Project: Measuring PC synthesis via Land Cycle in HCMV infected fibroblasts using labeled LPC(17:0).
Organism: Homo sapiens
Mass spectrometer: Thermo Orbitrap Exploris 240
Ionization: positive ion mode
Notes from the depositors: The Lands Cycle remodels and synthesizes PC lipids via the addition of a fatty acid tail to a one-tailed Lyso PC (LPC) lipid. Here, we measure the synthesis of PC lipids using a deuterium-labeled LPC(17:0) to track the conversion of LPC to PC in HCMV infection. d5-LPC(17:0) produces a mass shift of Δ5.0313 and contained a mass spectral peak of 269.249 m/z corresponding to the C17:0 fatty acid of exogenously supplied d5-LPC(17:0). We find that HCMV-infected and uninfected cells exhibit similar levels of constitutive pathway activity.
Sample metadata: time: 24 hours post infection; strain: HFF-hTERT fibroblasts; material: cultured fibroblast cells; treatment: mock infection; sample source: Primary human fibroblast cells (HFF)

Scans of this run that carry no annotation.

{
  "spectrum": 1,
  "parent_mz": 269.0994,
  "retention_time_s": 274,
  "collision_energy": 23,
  "ions": [[269.1000, 999], [190.8052, 215], [106.8969, 187], [56.0146, 194]]
}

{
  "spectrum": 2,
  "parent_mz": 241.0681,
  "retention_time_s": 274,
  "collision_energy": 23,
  "ions": [[241.0681, 999], [228.9646, 113], [227.0236, 84], [106.9359, 97], [87.9250, 87]]
}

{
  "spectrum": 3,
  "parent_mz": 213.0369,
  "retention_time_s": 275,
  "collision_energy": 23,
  "ions": [[213.0366, 999], [182.1423, 869], [161.9259, 794], [122.0574, 858], [64.9382, 860]]
}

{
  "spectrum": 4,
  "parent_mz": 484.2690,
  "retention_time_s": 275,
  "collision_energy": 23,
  "ions": [[484.2749, 999], [478.1494, 107], [464.2851, 82], [455.9018, 85], [299.0792, 86], [274.8699, 90], [202.0895, 172], [188.0462, 86], [133.0858, 111], [106.9304, 94], [89.0599, 130]]
}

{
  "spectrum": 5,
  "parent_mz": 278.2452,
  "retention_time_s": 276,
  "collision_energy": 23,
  "ions": [[278.2450, 999], [262.2833, 98], [228.9644, 145], [150.8785, 100], [113.0968, 109], [106.8903, 96], [82.9953, 108], [60.9357, 118]]
}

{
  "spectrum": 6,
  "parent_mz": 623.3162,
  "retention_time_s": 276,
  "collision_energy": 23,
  "ions": [[623.3163, 999], [605.3041, 38], [443.2521, 204], [283.0187, 100], [280.0761, 25], [185.0769, 60], [184.0732, 569], [137.1809, 28], [132.1354, 25]]
}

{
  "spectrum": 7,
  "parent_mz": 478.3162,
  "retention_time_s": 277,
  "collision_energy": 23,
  "ions": [[410.2879, 537], [318.8508, 502], [228.9687, 948], [227.1549, 478], [202.0895, 999], [123.9958, 470], [117.9158, 435], [114.0177, 515], [80.0014, 524], [77.8743, 447], [50.9733, 489]]
}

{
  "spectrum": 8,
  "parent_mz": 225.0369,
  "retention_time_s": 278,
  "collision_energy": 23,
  "ions": [[97.9750, 999]]
}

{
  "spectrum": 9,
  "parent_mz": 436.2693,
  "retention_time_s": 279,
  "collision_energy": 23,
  "ions": [[412.2678, 534], [313.8725, 643], [228.9608, 670], [202.0894, 999], [189.9523, 483]]
}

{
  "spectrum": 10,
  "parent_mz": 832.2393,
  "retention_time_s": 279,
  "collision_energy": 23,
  "ions": [[503.1073, 80], [480.8557, 78], [429.0893, 185], [415.0377, 134], [355.0696, 999], [299.0612, 308], [281.0511, 173], [239.0951, 138], [229.0142, 71], [221.0845, 100], [202.0893, 138], [198.9732, 62]]
}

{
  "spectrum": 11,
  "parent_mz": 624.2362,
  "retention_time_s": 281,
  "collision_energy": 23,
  "ions": [[444.2578, 130], [393.8073, 76], [344.4097, 69], [291.9340, 69], [283.0196, 72], [260.8716, 73], [245.2527, 70], [185.0770, 141], [184.0731, 999], [176.1798, 68], [166.1869, 68], [70.9960, 77]]
}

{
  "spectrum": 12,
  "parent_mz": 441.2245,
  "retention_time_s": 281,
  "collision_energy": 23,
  "ions": [[441.2243, 999], [352.3297, 16], [265.9086, 16], [201.0841, 17], [95.8892, 15]]
}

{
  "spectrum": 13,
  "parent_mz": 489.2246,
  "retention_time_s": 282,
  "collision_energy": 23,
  "ions": [[489.2250, 999], [433.2453, 30], [400.9842, 25], [381.2450, 24], [307.2454, 24], [260.7906, 22], [217.7766, 20], [198.7945, 23], [113.8527, 21], [109.8981, 23]]
}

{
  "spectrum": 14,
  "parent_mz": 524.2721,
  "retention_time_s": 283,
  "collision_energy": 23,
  "ions": [[524.2733, 612], [481.2318, 54], [463.2202, 42], [186.0783, 31], [185.0769, 59], [184.0734, 999], [104.1071, 35]]
}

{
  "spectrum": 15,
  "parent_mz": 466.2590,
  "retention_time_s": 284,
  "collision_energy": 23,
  "ions": [[313.8571, 915], [108.9063, 906], [103.8606, 958], [64.9042, 999]]
}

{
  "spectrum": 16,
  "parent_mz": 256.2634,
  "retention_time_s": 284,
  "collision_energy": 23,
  "ions": [[256.2631, 999]]
}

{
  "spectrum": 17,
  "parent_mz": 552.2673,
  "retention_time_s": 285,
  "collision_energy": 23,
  "ions": [[552.2644, 999], [509.2644, 248], [509.2268, 28], [506.2584, 84], [484.2806, 36], [441.2355, 73], [411.2869, 23], [389.3045, 28], [301.0473, 21], [228.9622, 25], [186.0778, 22], [185.0759, 42], [184.0734, 181], [164.0085, 104], [120.9661, 38]]
}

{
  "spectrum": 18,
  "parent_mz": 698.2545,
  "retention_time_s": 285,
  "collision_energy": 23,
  "ions": [[584.7233, 57], [365.1943, 61], [186.1193, 65], [184.0731, 999], [153.1297, 54], [107.9674, 60]]
}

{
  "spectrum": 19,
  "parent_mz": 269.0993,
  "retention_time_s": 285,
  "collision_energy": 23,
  "ions": [[269.0993, 999]]
}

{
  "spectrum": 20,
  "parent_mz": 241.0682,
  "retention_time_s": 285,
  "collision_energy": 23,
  "ions": [[241.0680, 999], [100.9037, 182]]
}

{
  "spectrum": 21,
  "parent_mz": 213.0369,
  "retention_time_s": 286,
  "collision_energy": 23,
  "ions": [[202.0894, 999], [174.1656, 479], [152.8269, 617], [138.0332, 493], [136.1638, 566], [88.0757, 563], [62.9802, 494], [56.0241, 472]]
}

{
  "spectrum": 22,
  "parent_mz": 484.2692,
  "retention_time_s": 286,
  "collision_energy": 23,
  "ions": [[484.2741, 999], [464.3913, 86], [442.7326, 100], [365.3784, 83], [280.0195, 82], [203.1789, 90], [202.0895, 148], [197.0115, 88], [121.0989, 88], [94.9725, 92], [88.9784, 90], [53.0262, 102]]
}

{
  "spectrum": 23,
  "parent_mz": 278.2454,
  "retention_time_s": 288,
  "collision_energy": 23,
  "ions": [[278.2449, 999], [202.0893, 200], [200.2060, 122], [52.9472, 113], [51.9737, 127]]
}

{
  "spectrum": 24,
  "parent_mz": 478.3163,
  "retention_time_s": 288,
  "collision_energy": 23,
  "ions": [[358.4255, 909], [344.0525, 999], [199.9692, 938], [140.0002, 845], [105.9962, 810], [101.8728, 920], [83.8792, 891], [81.9922, 857]]
}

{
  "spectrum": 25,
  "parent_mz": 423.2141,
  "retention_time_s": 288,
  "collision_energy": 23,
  "ions": [[423.2139, 999], [228.9715, 29], [224.1228, 26], [221.0662, 25], [161.1761, 26], [75.9027, 27]]
}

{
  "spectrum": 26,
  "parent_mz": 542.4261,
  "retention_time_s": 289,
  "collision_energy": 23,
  "ions": [[525.4005, 574], [500.1861, 561], [270.8942, 497], [218.7860, 491], [133.0861, 999], [96.9843, 463], [89.0599, 961], [62.9991, 435]]
}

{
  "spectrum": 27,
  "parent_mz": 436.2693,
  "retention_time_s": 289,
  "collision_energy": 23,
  "ions": [[244.9336, 748], [228.9638, 828], [210.4890, 807], [186.5197, 813], [153.2778, 740], [131.0163, 869], [114.2785, 780], [104.8284, 999], [76.5446, 878], [71.6794, 886], [65.3863, 943], [58.3458, 852], [56.4509, 975]]
}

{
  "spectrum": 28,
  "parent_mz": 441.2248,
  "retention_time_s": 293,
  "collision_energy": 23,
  "ions": [[441.2244, 999], [350.7861, 13], [292.1030, 15], [228.9743, 17], [228.9619, 25], [202.9963, 14]]
}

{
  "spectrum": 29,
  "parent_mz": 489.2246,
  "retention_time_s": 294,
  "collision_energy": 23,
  "ions": [[489.2253, 999], [418.9942, 35], [400.9846, 31], [311.0339, 25], [262.1006, 23], [164.1181, 28], [148.0844, 28], [104.1160, 23], [97.9476, 28], [60.0589, 25], [59.0771, 21]]
}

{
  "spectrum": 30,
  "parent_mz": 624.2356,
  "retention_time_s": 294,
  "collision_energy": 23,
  "ions": [[603.7578, 170], [202.0894, 287], [184.0735, 999], [174.0253, 169], [152.8764, 187], [112.0180, 166], [90.9057, 180], [79.9150, 154]]
}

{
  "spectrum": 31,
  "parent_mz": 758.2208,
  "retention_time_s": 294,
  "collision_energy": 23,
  "ions": [[758.2167, 91], [503.1079, 496], [429.0882, 571], [415.0352, 454], [369.1202, 53], [359.0286, 334], [355.0696, 408], [341.0190, 79], [299.0816, 80], [299.0615, 999], [281.0508, 352], [239.0955, 147], [225.0424, 114], [221.0845, 201], [180.0688, 42], [167.0554, 82], [160.0308, 46], [156.1543, 44], [152.1975, 48], [149.0453, 83], [143.9927, 46], [136.9906, 43]]
}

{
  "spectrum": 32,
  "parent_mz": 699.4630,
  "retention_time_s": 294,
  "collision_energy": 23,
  "ions": [[665.4556, 322], [640.3621, 112], [621.4607, 101], [550.6768, 97], [516.3724, 166], [492.3202, 100], [184.0733, 999]]
}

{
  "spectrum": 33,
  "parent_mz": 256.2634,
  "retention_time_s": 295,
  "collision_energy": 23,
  "ions": [[256.2632, 999]]
}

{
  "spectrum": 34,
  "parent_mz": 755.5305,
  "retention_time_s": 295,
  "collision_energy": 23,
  "ions": [[755.5327, 799], [564.9114, 493], [350.8535, 584], [287.0141, 499], [280.9822, 544], [221.1387, 829], [213.7495, 492], [184.0741, 459], [177.1120, 999], [172.1931, 513]]
}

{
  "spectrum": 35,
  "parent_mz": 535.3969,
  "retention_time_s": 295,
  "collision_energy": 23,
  "ions": [[429.3503, 167], [412.8606, 142], [318.8795, 160], [299.0598, 182], [282.2769, 151], [281.0521, 153], [228.9706, 171], [228.9590, 194], [184.0731, 999], [155.9203, 157], [87.1091, 175], [70.8827, 156]]
}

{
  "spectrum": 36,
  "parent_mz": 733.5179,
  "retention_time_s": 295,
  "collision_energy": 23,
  "ions": [[577.7733, 172], [545.9829, 166], [443.0530, 155], [357.3375, 179], [313.3114, 181], [221.1387, 268], [202.0781, 999], [199.1247, 265], [177.1124, 656]]
}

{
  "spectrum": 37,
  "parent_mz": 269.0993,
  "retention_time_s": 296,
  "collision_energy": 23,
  "ions": [[269.0995, 999], [228.9669, 13], [202.0780, 57], [105.0417, 8]]
}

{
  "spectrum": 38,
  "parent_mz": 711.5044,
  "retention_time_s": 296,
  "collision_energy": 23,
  "ions": [[653.3515, 145], [552.2126, 140], [487.0077, 116], [398.6617, 140], [397.8164, 146], [397.2451, 195], [265.1665, 196], [221.1388, 488], [202.0783, 999], [199.1258, 243], [177.1122, 923], [155.1003, 144]]
}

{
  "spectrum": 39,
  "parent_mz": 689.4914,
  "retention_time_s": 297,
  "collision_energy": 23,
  "ions": [[556.2081, 156], [368.3438, 126], [357.3358, 196], [353.2171, 159], [313.3112, 188], [288.9136, 133], [273.0563, 134], [265.1656, 186], [228.9615, 186], [221.1388, 673], [202.0778, 999], [199.1257, 272], [184.0735, 436], [177.1121, 980], [172.8245, 133], [161.1176, 166], [155.0991, 223], [154.1144, 145]]
}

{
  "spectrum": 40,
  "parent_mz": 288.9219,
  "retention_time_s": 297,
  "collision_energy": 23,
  "ions": [[256.2630, 354], [233.0152, 142], [226.0486, 134], [203.0818, 205], [202.0777, 999], [152.9050, 139], [103.0124, 122], [61.0241, 143]]
}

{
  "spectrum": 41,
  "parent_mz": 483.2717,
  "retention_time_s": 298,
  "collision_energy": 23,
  "ions": [[467.3550, 181], [387.1540, 159], [377.0034, 152], [210.9028, 185], [203.0814, 247], [202.0782, 999], [90.9921, 158]]
}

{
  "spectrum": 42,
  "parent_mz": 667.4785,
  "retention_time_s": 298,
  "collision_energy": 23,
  "ions": [[632.9921, 95], [514.5212, 102], [463.4037, 96], [357.3374, 247], [353.2178, 134], [313.3105, 177], [265.1647, 190], [243.1520, 128], [221.1382, 704], [215.0856, 93], [202.0776, 529], [199.1256, 314], [184.0736, 340], [177.1122, 999], [161.1175, 103], [146.0937, 103]]
}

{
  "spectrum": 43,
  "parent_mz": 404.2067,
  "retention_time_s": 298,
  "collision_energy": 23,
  "ions": [[210.0175, 154], [203.0818, 205], [202.0778, 999], [176.1461, 132], [106.0576, 145], [88.9780, 152]]
}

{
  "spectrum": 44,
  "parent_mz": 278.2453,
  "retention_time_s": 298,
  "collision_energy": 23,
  "ions": [[278.2452, 999], [258.0591, 46], [205.8974, 45], [183.8585, 46]]
}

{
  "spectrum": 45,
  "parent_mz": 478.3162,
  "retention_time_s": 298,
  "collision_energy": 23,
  "ions": [[343.5143, 892], [299.5355, 911], [283.9976, 830], [247.4844, 882], [170.5061, 840], [166.0688, 870], [159.5080, 829], [130.3739, 828], [128.3850, 999], [99.2412, 877], [79.4520, 894], [72.1739, 846], [65.5621, 808], [62.3536, 810], [61.9467, 865], [55.8633, 935]]
}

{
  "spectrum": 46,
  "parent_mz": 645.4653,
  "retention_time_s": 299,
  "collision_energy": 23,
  "ions": [[532.2097, 83], [516.3155, 103], [438.8828, 91], [428.9867, 87], [397.4370, 90], [357.3369, 179], [353.2175, 173], [327.2028, 116], [313.3108, 306], [309.1920, 119], [280.0848, 103], [265.1648, 145], [246.2782, 93], [243.1520, 303], [228.9620, 132], [221.1384, 731], [207.8312, 95], [199.1251, 406], [177.1122, 999], [175.0965, 182], [155.0993, 129], [134.0896, 113]]
}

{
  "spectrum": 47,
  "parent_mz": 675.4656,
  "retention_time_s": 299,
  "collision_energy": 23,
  "ions": [[228.9701, 38], [184.0733, 999]]
}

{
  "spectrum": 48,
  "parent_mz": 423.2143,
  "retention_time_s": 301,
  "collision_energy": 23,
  "ions": [[423.2136, 999], [420.7000, 22], [290.9073, 21], [115.9258, 19], [110.9663, 19]]
}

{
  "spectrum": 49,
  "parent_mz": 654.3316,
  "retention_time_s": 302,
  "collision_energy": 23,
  "ions": [[622.4073, 487], [258.8737, 284], [239.0317, 333], [228.9676, 432], [184.0735, 999], [141.1154, 283], [136.9012, 266], [85.8682, 308], [76.9839, 258]]
}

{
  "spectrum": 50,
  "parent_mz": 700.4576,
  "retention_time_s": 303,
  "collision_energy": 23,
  "ions": [[700.4520, 330], [641.3718, 86], [517.3835, 101], [459.1817, 999], [441.1714, 192], [422.3687, 61], [293.1203, 195], [184.0731, 753], [154.9231, 62]]
}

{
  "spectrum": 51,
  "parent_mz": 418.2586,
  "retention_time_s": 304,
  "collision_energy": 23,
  "ions": [[393.1194, 999], [377.8576, 975], [134.0616, 958]]
}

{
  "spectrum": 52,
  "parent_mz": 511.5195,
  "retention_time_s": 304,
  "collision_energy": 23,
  "ions": [[372.1282, 803], [312.0063, 846], [146.1660, 999], [102.8489, 810], [90.0576, 766]]
}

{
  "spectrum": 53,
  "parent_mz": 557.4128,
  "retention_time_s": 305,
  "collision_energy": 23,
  "ions": [[428.2574, 234], [228.9688, 239], [221.1382, 740], [205.8458, 119], [199.1257, 366], [186.1306, 116], [177.1124, 442], [133.0859, 999]]
}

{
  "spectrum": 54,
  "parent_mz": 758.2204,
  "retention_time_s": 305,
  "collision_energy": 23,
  "ions": [[758.2203, 89], [563.0707, 43], [539.7037, 44], [503.1074, 538], [475.0050, 44], [429.0889, 611], [415.0367, 430], [359.0289, 440], [355.0699, 395], [341.0180, 145], [302.9221, 54], [299.0616, 999], [295.1034, 75], [283.2619, 47], [281.0506, 433], [239.0954, 140], [225.0435, 132], [221.0843, 197], [202.0892, 90], [184.0734, 50], [149.0452, 133], [116.0151, 42]]
}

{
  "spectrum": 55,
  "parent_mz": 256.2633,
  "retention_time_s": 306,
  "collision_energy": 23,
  "ions": [[256.2631, 999]]
}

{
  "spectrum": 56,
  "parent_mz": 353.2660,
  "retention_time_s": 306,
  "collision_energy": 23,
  "ions": [[353.2661, 999]]
}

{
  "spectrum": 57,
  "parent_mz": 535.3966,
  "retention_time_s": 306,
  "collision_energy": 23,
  "ions": [[535.3963, 999], [133.0858, 5]]
}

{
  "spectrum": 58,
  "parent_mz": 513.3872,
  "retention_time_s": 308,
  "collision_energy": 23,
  "ions": [[398.0939, 999], [330.8125, 807], [223.9527, 961], [209.1471, 846], [178.2107, 888]]
}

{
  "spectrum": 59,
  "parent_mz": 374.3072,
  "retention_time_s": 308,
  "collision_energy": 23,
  "ions": [[214.1734, 885], [173.1834, 941], [116.6446, 999], [109.2650, 843], [102.7099, 933], [100.2329, 826], [82.6706, 914], [65.2688, 927], [55.4763, 822], [50.7670, 873]]
}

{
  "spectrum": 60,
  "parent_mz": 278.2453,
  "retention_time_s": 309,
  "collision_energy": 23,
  "ions": [[278.2455, 999], [109.9174, 81], [105.8576, 76]]
}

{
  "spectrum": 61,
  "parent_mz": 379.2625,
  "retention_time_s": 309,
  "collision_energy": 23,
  "ions": [[379.2614, 999], [202.0660, 36], [89.0595, 26], [84.1156, 19]]
}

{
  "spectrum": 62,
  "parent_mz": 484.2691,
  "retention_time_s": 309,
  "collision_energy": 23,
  "ions": [[484.2755, 999], [441.9851, 87], [355.3221, 91], [351.7756, 108], [133.0858, 112], [59.0066, 91]]
}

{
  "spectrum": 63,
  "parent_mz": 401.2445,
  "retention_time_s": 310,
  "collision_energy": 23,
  "ions": [[401.2443, 999], [228.9637, 14], [202.0659, 24], [189.1268, 13], [186.0238, 12], [165.0192, 16], [161.7967, 12], [153.9329, 13], [145.0475, 18], [92.1086, 15], [62.9157, 11], [62.0323, 13], [57.9952, 13]]
}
